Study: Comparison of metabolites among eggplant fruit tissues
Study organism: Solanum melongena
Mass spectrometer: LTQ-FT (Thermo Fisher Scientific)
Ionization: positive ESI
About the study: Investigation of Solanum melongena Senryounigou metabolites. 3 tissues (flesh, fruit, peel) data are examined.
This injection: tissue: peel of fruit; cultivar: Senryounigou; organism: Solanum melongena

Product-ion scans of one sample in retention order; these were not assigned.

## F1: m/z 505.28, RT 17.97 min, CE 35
**major [over 25%]** 252.14, 222.12, 487.36
**minor [up to 25%]** 253.21, 266.23, 486.35, 488.39, 153.14, 165.09, 223.19, 293.26

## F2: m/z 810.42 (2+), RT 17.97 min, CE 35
**major [over 25%]** 736.45, 737.13, 679.84, 680.58, 666.11, 722.86, 788.14
**minor [up to 25%]** 1164.61, 1165.63, 1065.54, 1221.58, 738.11, 727.69, 794.25, 1066.59, 1222.59, 793.34, 789.01, 994.55, 681.60, 1223.75, 1166.68, 666.92

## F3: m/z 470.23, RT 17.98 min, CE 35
**major [over 25%]** 453.31, 371.24, 452.33, 454.25
**minor [up to 25%]** 354.10, 381.12, 382.19, 372.32, 451.32, 399.36, 412.27, 395.26, 396.19, 220.11

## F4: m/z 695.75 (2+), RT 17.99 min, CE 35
**major [over 25%]** 614.96, 387.91
**minor [up to 25%]** 468.78, 615.81, 613.90, 386.92, 612.96

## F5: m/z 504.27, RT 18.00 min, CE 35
**major [over 25%]** 252.22, 222.11, 487.32
**minor [up to 25%]** 253.21, 486.31, 266.17, 488.30, 310.39, 223.24, 293.39, 165.21, 236.14

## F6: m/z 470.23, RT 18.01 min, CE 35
**major [over 25%]** 453.30, 452.37, 371.28, 454.29
**minor [up to 25%]** 381.13, 354.18, 451.33, 372.26, 382.19, 399.28, 412.28, 395.21, 396.28, 220.25, 461.96, 394.18, 433.35

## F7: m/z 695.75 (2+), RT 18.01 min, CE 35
**major [over 25%]** 614.72, 615.39, 387.74, 388.36
**minor [up to 25%]** 468.83, 613.58, 387.11, 936.30

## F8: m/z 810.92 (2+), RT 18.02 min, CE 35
**major [over 25%]** 680.04, 737.12, 736.38, 1164.56
**minor [up to 25%]** 666.02, 788.05, 1065.58, 1165.61, 723.18, 680.83, 1221.66, 722.44, 788.78, 681.44, 793.10, 1222.63, 1166.70, 727.69, 794.06, 994.64, 1066.45, 728.63

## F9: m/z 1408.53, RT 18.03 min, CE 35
**major [over 25%]** 936.28, 1228.34, 937.41, 1229.41, 1390.34, 1209.31, 918.48
**minor [up to 25%]** 1098.49, 1210.30, 1157.20, 1226.36, 935.35, 1114.44, 1372.42, 1115.33, 934.17, 1373.47, 774.34, 1388.30, 860.29, 698.06, 1099.31, 1152.17, 952.41, 919.47, 1097.84, 775.34, 1102.50, 772.05, 990.16, 756.35, 1158.38

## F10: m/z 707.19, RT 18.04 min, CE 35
**major [over 25%]** 323.09
**minor [up to 25%]** 514.82, 497.04

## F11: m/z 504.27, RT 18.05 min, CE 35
**major [over 25%]** 252.13, 222.23, 487.32
**minor [up to 25%]** 486.34, 253.14, 488.35, 310.33, 223.22, 470.29, 293.26, 266.23, 153.14

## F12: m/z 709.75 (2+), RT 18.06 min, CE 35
**major [over 25%]** 628.49, 324.13, 323.10, 629.36, 401.97, 515.91
**minor [up to 25%]** 802.31, 325.25, 964.45, 498.16, 514.97, 293.16, 400.95, 482.40, 803.31, 516.95, 965.38, 963.58, 1110.34, 499.23, 690.41, 497.10

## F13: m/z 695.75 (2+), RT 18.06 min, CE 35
**major [over 25%]** 614.95, 387.75
**minor [up to 25%]** 388.40, 613.84, 468.84, 615.77, 386.94

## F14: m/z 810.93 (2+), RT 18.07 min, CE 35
**major [over 25%]** 737.10, 736.38, 680.64, 679.82, 1164.63
**minor [up to 25%]** 722.46, 665.85, 1165.61, 788.63, 787.94, 723.11, 1221.64, 737.99, 666.57, 793.21, 1065.58, 1222.66, 727.68, 1066.66, 994.48, 1166.72, 308.24, 793.93, 456.27, 795.11

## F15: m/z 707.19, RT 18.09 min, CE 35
**major [over 25%]** 323.13
**minor [up to 25%]** 514.83, 497.11

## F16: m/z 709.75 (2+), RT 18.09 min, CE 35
**major [over 25%]** 628.65, 323.08, 324.12, 401.85, 629.37, 515.88
**minor [up to 25%]** 802.30, 325.23, 964.42, 498.11, 627.57, 514.87, 482.73, 803.35, 293.18, 965.37, 690.48, 497.25, 516.95, 400.82, 963.82, 1110.35, 630.54, 800.20, 499.14

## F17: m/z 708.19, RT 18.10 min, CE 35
**major [over 25%]** 323.10, 514.83
**minor [up to 25%]** 497.12, 324.21, 515.94

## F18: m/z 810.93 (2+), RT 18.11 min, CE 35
**major [over 25%]** 736.63, 680.60, 679.86
**minor [up to 25%]** 666.17, 1164.59, 722.57, 737.41, 788.22, 1165.71, 1065.53, 1221.66, 793.13, 1222.69, 994.36, 738.12, 727.70, 1066.59, 794.07, 723.56

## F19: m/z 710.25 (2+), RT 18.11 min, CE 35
**major [over 25%]** 628.94, 628.11
**minor [up to 25%]** 802.32, 964.21, 629.89, 401.76, 323.17, 402.50, 324.22, 293.13, 965.37, 325.22, 803.35, 400.91, 482.68, 690.38, 517.01, 1110.26, 515.97, 481.91

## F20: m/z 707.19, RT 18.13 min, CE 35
**major [over 25%]** 323.10
**minor [up to 25%]** 514.86, 497.18

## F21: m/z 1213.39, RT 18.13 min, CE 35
**major [over 25%]** 1195.21, 741.10, 1033.20, 579.18, 1034.25, 903.20, 742.20
**minor [up to 25%]** 1194.32, 580.34, 1196.15, 904.30, 1177.22, 1192.92, 597.21, 851.24, 995.36, 1013.08, 1178.08, 1160.25, 1151.08

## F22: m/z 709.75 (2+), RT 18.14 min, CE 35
**major [over 25%]** 628.83, 324.14, 401.91, 323.09
**minor [up to 25%]** 802.31, 627.76, 515.94, 964.32, 325.20, 498.07, 629.78, 515.13, 482.71, 690.33, 803.39, 293.09, 400.81, 965.34, 516.84, 804.34, 499.12

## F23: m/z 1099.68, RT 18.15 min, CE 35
**major [over 25%]** 1073.47, 1076.89, 1070.08, 1068.11, 1059.55, 1078.93, 1024.97, 1010.39, 1012.80, 1053.02, 1030.42, 1049.34, 1082.29, 950.99, 845.79, 1007.73, 1047.62, 919.26
**minor [up to 25%]** 886.80, 800.32, 938.96, 1045.15, 620.23, 900.58, 643.43, 1067.09, 485.32, 1075.52, 339.99, 1050.63, 703.28, 731.59, 959.00, 516.07, 812.30, 920.61

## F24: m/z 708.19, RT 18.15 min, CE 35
**major [over 25%]** 323.08, 514.79
**minor [up to 25%]** 497.10, 324.15, 515.87, 689.39, 498.11

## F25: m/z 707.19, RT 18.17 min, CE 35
**major [over 25%]** 323.11, 514.85
**minor [up to 25%]** 497.09, 689.58

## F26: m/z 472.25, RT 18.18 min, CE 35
**major [over 25%]** 455.34, 454.43, 383.22, 456.31, 384.25
**minor [up to 25%]** 401.31, 397.23, 398.28, 220.20, 453.36

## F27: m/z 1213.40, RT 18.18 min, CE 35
**major [over 25%]** 1195.25, 741.09, 1033.11, 1034.11, 579.17
**minor [up to 25%]** 742.14, 1196.29, 1194.63, 903.19, 580.25, 904.24, 1192.96, 1178.25, 1177.15, 851.06, 1013.32

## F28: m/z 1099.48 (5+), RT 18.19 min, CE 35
**major [over 25%]** 1317.66, 1313.28, 1309.62, 1288.81, 1346.13, 1289.65, 1643.44, 1318.53, 1341.28, 1304.71, 1314.12, 1300.33, 1284.46, 1228.45, 1233.03, 1297.66, 1632.03, 1276.91, 1074.37, 1077.38, 1066.03, 1073.13, 1303.70, 1223.80, 1305.97, 1271.72
**minor [up to 25%]** 1644.31, 1334.81, 1337.54, 1290.93, 1638.24, 1557.58, 1209.02, 1324.02, 1194.73, 1263.94

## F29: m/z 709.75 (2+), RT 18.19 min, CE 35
**major [over 25%]** 628.59, 629.36, 401.88, 802.28
**minor [up to 25%]** 964.24, 627.72, 293.21, 324.10, 323.15, 325.09, 965.26, 803.20, 402.81, 630.49, 515.91, 401.10, 482.71, 516.81, 1110.31, 690.34, 804.34, 966.20, 1111.48, 514.82

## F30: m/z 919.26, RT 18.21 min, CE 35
**major [over 25%]** 303.14, 757.09, 465.12
**minor [up to 25%]** 758.15, 304.13, 466.18

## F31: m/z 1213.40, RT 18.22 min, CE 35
**major [over 25%]** 1195.16, 741.16, 1033.12
**minor [up to 25%]** 579.17, 1034.19, 742.17, 1196.27, 580.23, 903.00, 1169.26, 1151.31, 904.14, 1177.20, 759.30

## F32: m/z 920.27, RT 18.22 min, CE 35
**major [over 25%]** 303.09, 757.14, 758.17, 465.13
**minor [up to 25%]** 304.15, 759.28, 466.07

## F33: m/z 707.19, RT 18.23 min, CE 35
**major [over 25%]** 323.15, 514.89
**minor [up to 25%]** 497.07, 689.41

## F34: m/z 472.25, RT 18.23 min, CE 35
**major [over 25%]** 455.36, 454.26, 383.27
**minor [up to 25%]** 456.32, 384.21, 401.22, 397.21, 220.10, 308.30, 398.26, 402.36, 222.20, 221.19

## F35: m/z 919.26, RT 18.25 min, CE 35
**major [over 25%]** 303.13, 757.11, 465.13
**minor [up to 25%]** 758.24, 304.18

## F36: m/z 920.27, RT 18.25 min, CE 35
**major [over 25%]** 303.09, 757.20, 758.23
**minor [up to 25%]** 465.15, 304.12, 759.21, 466.18

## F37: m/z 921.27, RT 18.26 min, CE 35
**major [over 25%]** 757.14, 303.14, 758.14
**minor [up to 25%]** 465.12, 304.13, 759.14, 466.19

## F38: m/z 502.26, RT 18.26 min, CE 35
**major [over 25%]** 310.28
**minor [up to 25%]** 250.16, 311.28, 293.29, 485.34

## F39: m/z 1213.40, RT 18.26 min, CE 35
**major [over 25%]** 1195.16, 741.15, 1033.22, 1151.16, 1169.21, 1034.32
**minor [up to 25%]** 579.27, 1170.19, 903.22, 1196.31, 1152.24, 580.32, 742.29, 904.29, 1177.48, 1178.21, 851.03

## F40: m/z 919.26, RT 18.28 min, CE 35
**major [over 25%]** 303.12, 757.19
**minor [up to 25%]** 758.16, 465.12, 304.24, 466.22
